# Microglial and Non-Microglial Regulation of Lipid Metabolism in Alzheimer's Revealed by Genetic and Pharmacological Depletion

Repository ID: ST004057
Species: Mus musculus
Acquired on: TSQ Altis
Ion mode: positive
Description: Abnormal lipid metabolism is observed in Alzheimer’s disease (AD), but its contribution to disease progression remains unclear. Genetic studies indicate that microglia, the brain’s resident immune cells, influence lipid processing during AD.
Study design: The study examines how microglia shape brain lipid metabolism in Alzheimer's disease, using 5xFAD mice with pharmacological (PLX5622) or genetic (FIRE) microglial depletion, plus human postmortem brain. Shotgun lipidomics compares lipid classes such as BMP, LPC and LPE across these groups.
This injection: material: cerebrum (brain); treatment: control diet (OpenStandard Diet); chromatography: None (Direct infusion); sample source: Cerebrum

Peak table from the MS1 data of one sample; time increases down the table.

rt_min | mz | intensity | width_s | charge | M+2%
0.85 | 960.0 | 2.3e5 | 266 | - | -
0.87 | 691.5 | 6.7e5 | 29 | - | -
0.87 | 613.5 | 4.9e5 | 288 | - | -
0.87 | 929.9 | 4.1e5 | 14 | - | -
0.87 | 884.3 | 3.2e5 | 259 | - | -
0.87 | 596.5 | 2.4e5 | 16 | - | -
0.87 | 875.3 | 2.4e5 | 26 | - | -
0.87 | 990.4 | 2.4e5 | 15 | - | -
0.89 | 941.6 | 2.9e5 | 11 | - | -
0.89 | 640.4 | 2.6e5 | 252 | - | -
0.89 | 721.2 | 2.4e5 | 11 | - | -
0.89 | 879.9 | 2.3e5 | 254 | - | -
0.89 | 953.1 | 2.3e5 | 4 | - | -
0.89 | 964.9 | 2.2e5 | 17 | - | -
0.90 | 594.5 | 4.7e5 | 4 | - | -
0.90 | 826.7 | 3.9e5 | 286 | - | -
0.90 | 718.2 | 2.5e5 | 8 | - | -
0.90 | 872.1 | 2.5e5 | 261 | - | -
0.92 | 674.1 | 5.7e5 | 260 | - | -
0.92 | 656.6 | 3.9e5 | 7 | - | -
0.92 | 969.8 | 3.5e5 | 253 | - | -
0.92 | 595.2 | 3.4e5 | 15 | - | -
0.92 | 998.8 | 2.5e5 | 273 | - | -
0.92 | 728.7 | 2.4e5 | 14 | - | -
0.92 | 704.9 | 2.4e5 | 6 | - | -
0.92 | 971.5 | 2.2e5 | 6 | - | -
0.94 | 980.7 | 2.5e5 | 264 | - | -
0.94 | 880.8 | 2.3e5 | 252 | - | -
0.95 | 905.2 | 3.2e5 | 258 | - | -
0.97 | 871.7 | 7.2e5 | 4 | - | -
0.97 | 870.7 | 4.0e5 | 262 | - | -
0.97 | 827.2 | 3.0e5 | 256 | - | -
0.97 | 552.7 | 2.6e5 | 12 | - | -
0.97 | 935.6 | 2.6e5 | 271 | - | -
0.97 | 930.3 | 2.6e5 | 254 | - | -
0.97 | 907.6 | 2.4e5 | 280 | - | -
0.99 | 942.6 | 4.8e5 | 256 | - | -
0.99 | 678.4 | 4.8e5 | 246 | - | -
0.99 | 902.6 | 3.0e5 | 259 | - | -
0.99 | 975.7 | 2.7e5 | 269 | - | -
0.99 | 985.1 | 2.7e5 | 265 | - | -
0.99 | 879.2 | 2.5e5 | 266 | - | -
0.99 | 867.9 | 2.5e5 | 256 | - | -
0.99 | 912.4 | 2.3e5 | 251 | - | -
0.99 | 728.1 | 2.3e5 | 248 | - | -
1.00 | 989.8 | 4.3e5 | 244 | 1 | -
1.00 | 648.4 | 2.5e5 | 276 | - | -
1.00 | 714.8 | 2.4e5 | 262 | - | -
1.00 | 641.8 | 2.3e5 | 269 | - | -
1.00 | 619.1 | 2.3e5 | 254 | - | -
5.02 | 635.2 | 3.5e5 | 244 | - | -
5.02 | 953.6 | 3.3e5 | 251 | - | -
5.02 | 729.8 | 3.0e5 | 258 | - | -
5.02 | 887.3 | 2.9e5 | 245 | - | -
5.02 | 982.7 | 2.8e5 | 247 | - | -
5.02 | 986.4 | 2.8e5 | 257 | 1 | -
5.02 | 979.4 | 2.8e5 | 274 | - | -
5.02 | 992.3 | 2.6e5 | 256 | - | -
5.02 | 861.3 | 2.6e5 | 252 | - | -
5.02 | 972.9 | 2.5e5 | 277 | - | -
5.02 | 636.5 | 2.4e5 | 263 | - | -
5.02 | 638.0 | 2.4e5 | 254 | - | -
5.02 | 996.5 | 2.4e5 | 292 | - | -
5.02 | 929.4 | 2.2e5 | 249 | - | -
5.04 | 936.5 | 3.7e5 | 259 | - | -
5.04 | 885.7 | 3.7e5 | 284 | - | -
5.04 | 826.0 | 3.3e5 | 253 | - | -
5.04 | 870.3 | 2.8e5 | 252 | - | -
5.04 | 944.8 | 2.6e5 | 257 | - | -
5.04 | 938.9 | 2.5e5 | 272 | - | -
5.04 | 985.4 | 2.4e5 | 247 | - | -
5.05 | 901.6 | 5.0e5 | 276 | - | -
5.05 | 954.1 | 2.7e5 | 273 | - | -
5.05 | 998.1 | 2.6e5 | 252 | - | -
5.05 | 881.6 | 2.5e5 | 289 | - | -
5.06 | 931.8 | 3.6e5 | 248 | - | -
5.06 | 910.6 | 3.1e5 | 19 | - | -
5.06 | 676.2 | 3.0e5 | 254 | - | -
5.06 | 941.4 | 2.9e5 | 265 | - | -
5.06 | 897.1 | 2.7e5 | 6 | - | -
5.06 | 862.8 | 2.7e5 | 250 | - | -
5.06 | 878.7 | 2.6e5 | 254 | - | -
5.06 | 868.7 | 2.6e5 | 253 | - | -
5.06 | 895.6 | 2.5e5 | 249 | - | -
5.06 | 968.1 | 2.5e5 | 271 | - | -
5.08 | 887.7 | 3.6e5 | 256 | - | -
5.08 | 700.2 | 2.9e5 | 10 | - | -
5.08 | 893.1 | 2.7e5 | 252 | - | -
5.09 | 616.4 | 7.7e5 | 3 | - | -
5.09 | 747.9 | 4.1e5 | 265 | - | -
5.09 | 672.8 | 3.0e5 | 247 | - | -
5.09 | 894.7 | 2.4e5 | 263 | - | -
5.09 | 853.3 | 2.4e5 | 6 | - | -
5.09 | 984.2 | 2.2e5 | 257 | - | -
5.09 | 993.3 | 2.2e5 | 304 | - | -
5.09 | 924.7 | 2.2e5 | 9 | - | -
5.10 | 958.9 | 2.5e5 | 257 | - | -
5.10 | 968.4 | 2.5e5 | 7 | - | -
5.10 | 928.0 | 2.4e5 | 9 | - | -
5.12 | 610.5 | 3.8e5 | 5 | - | -
